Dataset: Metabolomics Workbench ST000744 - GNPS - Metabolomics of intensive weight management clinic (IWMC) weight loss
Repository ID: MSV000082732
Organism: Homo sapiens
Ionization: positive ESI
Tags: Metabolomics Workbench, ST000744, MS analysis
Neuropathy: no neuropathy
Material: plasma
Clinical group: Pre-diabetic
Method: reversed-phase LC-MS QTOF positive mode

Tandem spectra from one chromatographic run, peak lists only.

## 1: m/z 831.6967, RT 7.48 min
| m/z | rel. int. |
|---|---|
| 831.695 | 999 |
| 773.654 | 335 |
| 184.073 | 244 |

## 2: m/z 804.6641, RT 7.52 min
| m/z | rel. int. |
|---|---|
| 746.610 | 384 |
| 745.497 | 46 |
| 745.472 | 126 |
| 663.568 | 69 |
| 621.492 | 191 |
| 414.267 | 93 |
| 413.270 | 65 |
| 387.286 | 48 |
| 186.076 | 66 |
| 185.077 | 170 |
| 184.073 | 999 |

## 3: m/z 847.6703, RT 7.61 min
| m/z | rel. int. |
|---|---|
| 789.627 | 999 |
| 788.583 | 591 |
| 664.599 | 203 |
| 184.073 | 235 |

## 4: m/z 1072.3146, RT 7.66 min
| m/z | rel. int. |
|---|---|
| 1072.325 | 999 |
| 665.438 | 64 |
| 664.472 | 107 |
| 664.441 | 21 |
| 503.113 | 62 |
| 445.120 | 53 |
| 429.088 | 138 |
| 371.101 | 240 |
| 355.069 | 225 |
| 341.021 | 46 |
| 297.080 | 57 |
| 281.051 | 140 |

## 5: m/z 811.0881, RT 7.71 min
| m/z | rel. int. |
|---|---|
| 752.585 | 207 |
| 751.582 | 999 |
| 750.584 | 71 |
| 628.593 | 103 |
| 627.589 | 592 |
| 626.590 | 101 |
| 184.074 | 222 |

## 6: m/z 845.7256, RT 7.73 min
| m/z | rel. int. |
|---|---|
| 845.723 | 209 |
| 787.673 | 999 |
| 184.074 | 161 |

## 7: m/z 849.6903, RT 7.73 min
| m/z | rel. int. |
|---|---|
| 791.639 | 999 |
| 790.625 | 84 |
| 185.077 | 80 |
| 184.073 | 568 |

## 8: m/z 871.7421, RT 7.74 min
| m/z | rel. int. |
|---|---|
| 871.739 | 201 |
| 813.688 | 999 |
| 184.073 | 146 |

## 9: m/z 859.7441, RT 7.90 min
| m/z | rel. int. |
|---|---|
| 859.733 | 252 |
| 801.687 | 999 |
| 184.073 | 159 |

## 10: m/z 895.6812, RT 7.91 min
| m/z | rel. int. |
|---|---|
| 895.677 | 999 |
| 837.667 | 85 |
| 837.619 | 101 |
| 835.677 | 181 |
| 835.644 | 61 |
| 776.582 | 67 |
| 617.513 | 920 |
| 301.143 | 142 |
| 184.074 | 48 |

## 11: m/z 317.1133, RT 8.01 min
| m/z | rel. int. |
|---|---|
| 317.115 | 999 |
| 300.203 | 110 |
| 300.156 | 41 |
| 299.158 | 27 |
| 257.269 | 25 |
| 256.972 | 76 |
| 256.958 | 160 |
| 59.062 | 49 |

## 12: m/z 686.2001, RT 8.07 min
| m/z | rel. int. |
|---|---|
| 431.083 | 72 |
| 391.285 | 999 |
| 279.159 | 365 |
| 261.146 | 43 |
| 205.085 | 87 |
| 167.033 | 75 |
| 149.023 | 244 |

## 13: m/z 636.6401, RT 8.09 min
| m/z | rel. int. |
|---|---|
| 636.641 | 999 |
| 618.621 | 497 |
| 601.513 | 81 |
| 600.607 | 58 |
| 588.616 | 23 |
| 339.293 | 37 |
| 337.269 | 35 |
| 282.276 | 22 |
| 264.268 | 232 |
| 252.268 | 34 |
| 250.248 | 28 |
| 59.063 | 94 |

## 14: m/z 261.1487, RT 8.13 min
| m/z | rel. int. |
|---|---|
| 231.148 | 126 |
| 201.065 | 559 |
| 177.003 | 110 |
| 160.031 | 79 |
| 160.003 | 52 |
| 159.032 | 654 |
| 158.995 | 105 |
| 141.040 | 74 |
| 141.007 | 443 |
| 139.998 | 147 |
| 99.980 | 83 |
| 99.976 | 187 |
| 98.978 | 999 |

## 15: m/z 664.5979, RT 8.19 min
| m/z | rel. int. |
|---|---|
| 664.598 | 883 |
| 647.562 | 148 |
| 646.615 | 999 |
| 629.550 | 589 |
| 628.605 | 184 |
| 616.602 | 69 |
| 608.400 | 486 |
| 552.334 | 401 |
| 551.339 | 68 |
| 496.272 | 318 |
| 495.269 | 132 |
| 440.208 | 81 |
| 439.207 | 60 |
| 367.323 | 83 |
| 365.306 | 137 |
| 339.289 | 417 |
| 337.276 | 97 |
| 264.267 | 202 |

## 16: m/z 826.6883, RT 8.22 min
| m/z | rel. int. |
|---|---|
| 826.678 | 873 |
| 816.708 | 140 |
| 815.702 | 999 |
| 778.611 | 221 |
| 654.614 | 116 |
| 184.073 | 247 |

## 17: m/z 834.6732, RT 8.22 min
| m/z | rel. int. |
|---|---|
| 834.672 | 999 |
| 816.635 | 6 |
| 815.694 | 6 |
| 805.628 | 7 |
| 805.140 | 34 |
| 794.580 | 8 |
| 776.673 | 7 |
| 776.628 | 7 |
| 775.533 | 13 |
| 693.621 | 28 |
| 632.638 | 35 |
| 614.633 | 21 |
| 614.605 | 12 |
| 519.363 | 7 |
| 518.869 | 15 |
| 474.367 | 31 |
| 361.275 | 29 |
| 184.071 | 29 |

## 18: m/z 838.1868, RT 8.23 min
| m/z | rel. int. |
|---|---|
| 838.188 | 122 |
| 779.614 | 999 |
| 778.611 | 585 |
| 655.620 | 428 |
| 654.617 | 415 |

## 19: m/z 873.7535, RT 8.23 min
| m/z | rel. int. |
|---|---|
| 873.755 | 203 |
| 815.702 | 999 |
| 184.072 | 139 |

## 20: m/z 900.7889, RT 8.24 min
| m/z | rel. int. |
|---|---|
| 900.786 | 999 |
| 841.613 | 627 |
| 840.698 | 45 |
| 837.694 | 25 |
| 815.715 | 51 |
| 717.615 | 118 |
| 695.622 | 30 |
| 184.072 | 40 |
| 86.098 | 28 |

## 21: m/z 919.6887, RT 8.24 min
| m/z | rel. int. |
|---|---|
| 919.685 | 999 |
| 837.684 | 892 |
| 778.605 | 138 |
| 654.612 | 74 |

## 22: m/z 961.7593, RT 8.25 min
| m/z | rel. int. |
|---|---|
| 961.773 | 432 |
| 903.770 | 41 |
| 903.703 | 999 |
| 902.706 | 74 |
| 857.646 | 72 |
| 838.686 | 60 |
| 837.683 | 48 |
| 184.071 | 67 |

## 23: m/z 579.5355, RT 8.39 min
| m/z | rel. int. |
|---|---|
| 579.533 | 721 |
| 301.141 | 999 |

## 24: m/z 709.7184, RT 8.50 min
| m/z | rel. int. |
|---|---|
| 709.713 | 999 |
| 707.465 | 7 |
| 674.541 | 9 |
| 632.623 | 18 |
| 622.604 | 66 |
| 604.598 | 111 |
| 431.244 | 8 |
| 313.277 | 7 |
| 236.239 | 11 |
| 88.112 | 170 |
| 59.063 | 15 |

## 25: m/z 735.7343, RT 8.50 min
| m/z | rel. int. |
|---|---|
| 735.734 | 999 |
| 718.570 | 7 |
| 700.677 | 14 |
| 648.647 | 7 |
| 648.625 | 43 |
| 648.593 | 7 |
| 630.617 | 130 |
| 612.616 | 13 |
| 264.272 | 9 |
| 262.251 | 15 |
| 250.249 | 6 |
| 184.083 | 9 |
| 184.068 | 24 |
| 102.131 | 7 |
| 88.112 | 153 |
| 59.063 | 7 |

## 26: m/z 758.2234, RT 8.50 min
| m/z | rel. int. |
|---|---|
| 758.225 | 999 |
| 503.108 | 124 |
| 475.006 | 6 |
| 429.089 | 74 |
| 415.038 | 45 |
| 355.071 | 52 |
| 341.018 | 72 |
| 326.966 | 15 |
| 295.103 | 7 |
| 281.051 | 141 |
| 267.001 | 8 |
| 221.086 | 31 |
| 207.031 | 12 |
| 184.073 | 70 |
| 147.066 | 18 |

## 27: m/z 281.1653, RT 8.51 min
| m/z | rel. int. |
|---|---|
| 281.166 | 218 |
| 207.092 | 148 |
| 206.089 | 73 |
| 151.028 | 999 |
| 150.026 | 812 |
| 149.023 | 378 |
| 121.030 | 50 |

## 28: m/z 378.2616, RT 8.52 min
| m/z | rel. int. |
|---|---|
| 361.332 | 107 |
| 300.902 | 131 |
| 284.967 | 64 |
| 257.971 | 151 |
| 109.064 | 79 |
| 100.112 | 999 |
| 83.083 | 167 |

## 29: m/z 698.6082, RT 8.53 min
| m/z | rel. int. |
|---|---|
| 698.615 | 999 |
| 680.659 | 42 |
| 663.573 | 134 |
| 369.353 | 774 |
| 295.227 | 54 |

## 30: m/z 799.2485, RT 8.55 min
| m/z | rel. int. |
|---|---|
| 799.251 | 999 |
| 781.650 | 38 |
| 740.456 | 49 |
| 670.616 | 35 |
| 658.626 | 116 |
| 636.628 | 23 |
| 462.381 | 29 |
| 392.289 | 205 |
| 391.294 | 89 |
| 391.278 | 110 |
| 338.280 | 17 |
| 337.283 | 41 |
| 337.262 | 25 |
| 184.074 | 345 |
| 149.025 | 50 |
| 113.134 | 19 |
| 59.071 | 16 |
| 59.064 | 31 |

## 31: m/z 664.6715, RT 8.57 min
| m/z | rel. int. |
|---|---|
| 664.671 | 999 |
| 647.671 | 33 |
| 647.546 | 20 |
| 646.643 | 339 |
| 629.539 | 44 |
| 628.640 | 31 |
| 616.634 | 16 |
| 608.398 | 253 |
| 607.388 | 29 |
| 552.330 | 178 |
| 551.322 | 31 |
| 496.268 | 153 |
| 495.267 | 65 |
| 440.208 | 47 |
| 280.290 | 21 |
| 279.288 | 50 |
| 278.284 | 36 |
| 59.062 | 76 |

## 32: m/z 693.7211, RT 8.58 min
| m/z | rel. int. |
|---|---|
| 693.722 | 999 |
| 676.626 | 68 |
| 676.601 | 75 |
| 658.583 | 279 |
| 630.618 | 87 |
| 606.626 | 135 |
| 579.536 | 109 |
| 415.275 | 333 |
| 414.269 | 369 |
| 413.264 | 166 |
| 396.352 | 56 |
| 393.330 | 39 |
| 338.272 | 59 |
| 337.273 | 72 |
| 303.149 | 59 |
| 302.145 | 83 |
| 301.138 | 87 |
| 88.113 | 233 |

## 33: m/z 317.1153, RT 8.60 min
| m/z | rel. int. |
|---|---|
| 317.114 | 999 |
| 299.163 | 29 |
| 298.870 | 29 |
| 256.961 | 129 |
| 168.946 | 7 |
| 98.977 | 11 |
| 88.110 | 16 |
| 59.063 | 17 |

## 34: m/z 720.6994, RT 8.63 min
| m/z | rel. int. |
|---|---|
| 720.696 | 999 |
| 718.326 | 7 |
| 703.547 | 7 |
| 702.580 | 10 |
| 685.562 | 12 |
| 644.658 | 9 |
| 644.611 | 7 |
| 626.631 | 9 |
| 619.626 | 11 |
| 579.543 | 163 |
| 369.355 | 50 |
| 335.225 | 10 |
| 184.072 | 7 |
| 88.111 | 11 |
| 59.063 | 50 |

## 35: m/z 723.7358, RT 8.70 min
| m/z | rel. int. |
|---|---|
| 723.735 | 999 |
| 706.657 | 27 |
| 706.597 | 32 |
| 706.498 | 68 |
| 701.563 | 28 |
| 688.565 | 32 |
| 663.458 | 311 |
| 636.633 | 50 |
| 618.622 | 135 |
| 607.403 | 61 |
| 600.607 | 16 |
| 551.350 | 16 |
| 551.332 | 30 |
| 495.273 | 36 |
| 370.354 | 212 |
| 369.354 | 127 |
| 88.112 | 197 |
| 59.062 | 25 |

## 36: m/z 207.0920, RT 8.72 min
| m/z | rel. int. |
|---|---|
| 165.964 | 999 |
| 151.019 | 47 |
| 137.061 | 89 |
| 124.938 | 85 |
| 91.053 | 145 |
| 57.032 | 115 |

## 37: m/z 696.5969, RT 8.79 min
| m/z | rel. int. |
|---|---|
| 696.594 | 934 |
| 679.562 | 146 |
| 678.676 | 44 |
| 581.544 | 961 |
| 579.536 | 83 |
| 369.353 | 999 |
| 311.223 | 120 |
| 293.213 | 111 |
| 59.062 | 143 |

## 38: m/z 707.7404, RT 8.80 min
| m/z | rel. int. |
|---|---|
| 707.740 | 999 |
| 690.720 | 25 |
| 690.578 | 15 |
| 689.694 | 10 |
| 672.608 | 21 |
| 672.577 | 16 |
| 647.556 | 12 |
| 620.635 | 64 |
| 602.629 | 10 |
| 524.462 | 10 |
| 429.242 | 140 |
| 410.375 | 13 |
| 408.347 | 10 |
| 386.349 | 17 |
| 317.115 | 26 |
| 184.073 | 18 |
| 88.112 | 221 |
| 59.064 | 25 |

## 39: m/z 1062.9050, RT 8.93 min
| m/z | rel. int. |
|---|---|
| 1062.905 | 638 |
| 672.627 | 999 |
| 413.266 | 104 |

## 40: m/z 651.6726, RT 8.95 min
| m/z | rel. int. |
|---|---|
| 633.637 | 999 |
| 615.626 | 103 |
| 265.271 | 166 |
| 264.268 | 203 |

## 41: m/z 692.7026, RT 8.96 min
| m/z | rel. int. |
|---|---|
| 692.702 | 999 |
| 690.500 | 16 |
| 674.645 | 27 |
| 657.571 | 18 |
| 414.268 | 358 |
| 413.267 | 241 |
| 393.340 | 15 |
| 302.143 | 69 |
| 301.141 | 114 |
| 59.062 | 83 |

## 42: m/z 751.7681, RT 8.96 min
| m/z | rel. int. |
|---|---|
| 751.765 | 999 |
| 711.379 | 165 |
| 710.384 | 981 |
| 646.648 | 120 |
| 632.645 | 64 |
| 102.129 | 82 |
| 89.115 | 59 |
| 88.113 | 534 |

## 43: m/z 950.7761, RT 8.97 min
| m/z | rel. int. |
|---|---|
| 950.770 | 999 |
| 892.743 | 26 |
| 865.712 | 25 |
| 672.622 | 542 |
| 184.071 | 25 |

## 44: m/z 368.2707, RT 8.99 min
| m/z | rel. int. |
|---|---|
| 368.269 | 926 |
| 323.316 | 103 |
| 302.133 | 48 |
| 102.090 | 66 |
| 90.119 | 98 |
| 89.117 | 430 |
| 88.112 | 999 |

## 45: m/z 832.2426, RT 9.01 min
| m/z | rel. int. |
|---|---|
| 832.242 | 999 |
| 773.507 | 246 |
| 772.626 | 37 |
| 772.592 | 32 |
| 649.522 | 149 |
| 627.526 | 31 |
| 601.530 | 40 |
| 601.503 | 24 |
| 600.522 | 32 |
| 577.110 | 28 |
| 503.106 | 33 |
| 429.089 | 24 |
| 415.037 | 51 |
| 355.072 | 165 |
| 341.012 | 27 |
| 281.051 | 33 |
| 221.082 | 38 |
| 184.071 | 97 |

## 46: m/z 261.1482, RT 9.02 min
| m/z | rel. int. |
|---|---|
| 261.146 | 618 |
| 242.963 | 286 |
| 201.066 | 260 |
| 160.036 | 405 |
| 160.000 | 58 |
| 159.041 | 173 |
| 159.032 | 87 |
| 158.997 | 462 |
| 141.010 | 54 |
| 141.002 | 315 |
| 140.001 | 488 |
| 99.975 | 115 |
| 98.975 | 999 |

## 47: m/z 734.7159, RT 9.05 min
| m/z | rel. int. |
|---|---|
| 734.722 | 156 |
| 717.602 | 59 |
| 716.698 | 44 |
| 575.505 | 999 |
| 463.381 | 53 |
| 461.364 | 251 |
| 437.364 | 202 |
| 435.348 | 49 |
| 184.073 | 101 |

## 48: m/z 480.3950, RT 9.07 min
| m/z | rel. int. |
|---|---|
| 480.393 | 999 |
| 463.354 | 27 |
| 462.261 | 82 |
| 462.219 | 27 |
| 439.307 | 66 |
| 392.291 | 38 |
| 167.995 | 138 |
| 89.115 | 304 |
| 89.072 | 36 |
| 88.112 | 616 |

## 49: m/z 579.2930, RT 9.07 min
| m/z | rel. int. |
|---|---|
| 579.293 | 176 |
| 301.141 | 999 |

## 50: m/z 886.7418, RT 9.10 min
| m/z | rel. int. |
|---|---|
| 886.750 | 999 |
| 869.724 | 129 |
| 851.709 | 25 |
| 613.472 | 14 |
| 601.518 | 103 |
| 599.506 | 116 |
| 591.504 | 38 |
| 589.483 | 291 |
| 587.465 | 114 |

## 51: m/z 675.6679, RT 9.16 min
| m/z | rel. int. |
|---|---|
| 675.667 | 153 |
| 640.629 | 999 |
| 360.353 | 264 |

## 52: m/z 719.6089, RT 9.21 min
| m/z | rel. int. |
|---|---|
| 719.620 | 999 |
| 717.411 | 51 |
| 684.643 | 276 |
| 684.625 | 37 |
| 659.659 | 91 |
| 642.661 | 36 |
| 642.630 | 132 |
| 641.651 | 156 |
| 640.632 | 48 |
| 604.555 | 47 |
| 441.311 | 39 |
| 441.295 | 50 |
| 420.345 | 39 |
| 369.349 | 55 |
| 340.284 | 35 |
| 281.292 | 44 |
| 184.073 | 45 |
| 59.060 | 99 |

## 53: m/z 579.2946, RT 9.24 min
| m/z | rel. int. |
|---|---|
| 579.293 | 183 |
| 301.141 | 999 |

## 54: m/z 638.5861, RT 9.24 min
| m/z | rel. int. |
|---|---|
| 621.634 | 218 |
| 621.584 | 86 |
| 621.315 | 999 |
| 620.674 | 157 |
| 620.646 | 313 |
| 603.566 | 69 |
| 603.547 | 58 |
| 603.515 | 106 |
| 571.594 | 77 |
| 565.267 | 72 |
| 565.242 | 195 |
| 509.201 | 83 |
| 509.179 | 134 |
| 453.130 | 83 |
| 370.397 | 87 |
| 286.316 | 110 |
| 269.301 | 83 |
| 268.299 | 187 |

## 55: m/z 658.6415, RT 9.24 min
| m/z | rel. int. |
|---|---|
| 658.647 | 124 |
| 640.630 | 999 |
| 360.353 | 156 |

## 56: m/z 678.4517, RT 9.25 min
| m/z | rel. int. |
|---|---|
| 660.666 | 578 |
| 643.641 | 999 |
| 642.643 | 133 |
| 641.637 | 58 |
| 362.359 | 55 |
| 361.356 | 55 |
| 292.299 | 94 |
| 264.268 | 82 |

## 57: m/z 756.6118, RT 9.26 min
| m/z | rel. int. |
|---|---|
| 756.606 | 999 |
| 696.589 | 241 |
| 337.241 | 124 |
| 184.072 | 17 |

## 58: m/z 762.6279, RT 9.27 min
| m/z | rel. int. |
|---|---|
| 702.602 | 69 |
| 680.620 | 999 |
| 601.518 | 135 |
| 575.505 | 50 |
| 573.486 | 120 |
| 547.475 | 93 |
| 545.458 | 82 |
| 519.445 | 69 |
| 517.419 | 55 |
| 491.410 | 182 |
| 489.397 | 47 |
| 465.393 | 275 |
| 463.379 | 144 |
| 184.071 | 68 |

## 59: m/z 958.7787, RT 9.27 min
| m/z | rel. int. |
|---|---|
| 680.621 | 999 |
| 301.140 | 252 |

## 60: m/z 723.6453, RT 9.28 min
| m/z | rel. int. |
|---|---|
| 723.640 | 999 |
| 706.519 | 37 |
| 706.487 | 32 |
| 688.635 | 81 |
| 663.461 | 485 |
| 636.673 | 120 |
| 636.639 | 34 |
| 607.397 | 207 |
| 551.359 | 32 |
| 551.324 | 40 |
| 495.278 | 110 |
| 439.195 | 29 |
| 424.390 | 46 |
| 423.399 | 21 |
| 340.278 | 33 |
| 268.299 | 27 |
| 88.113 | 268 |
| 59.063 | 108 |
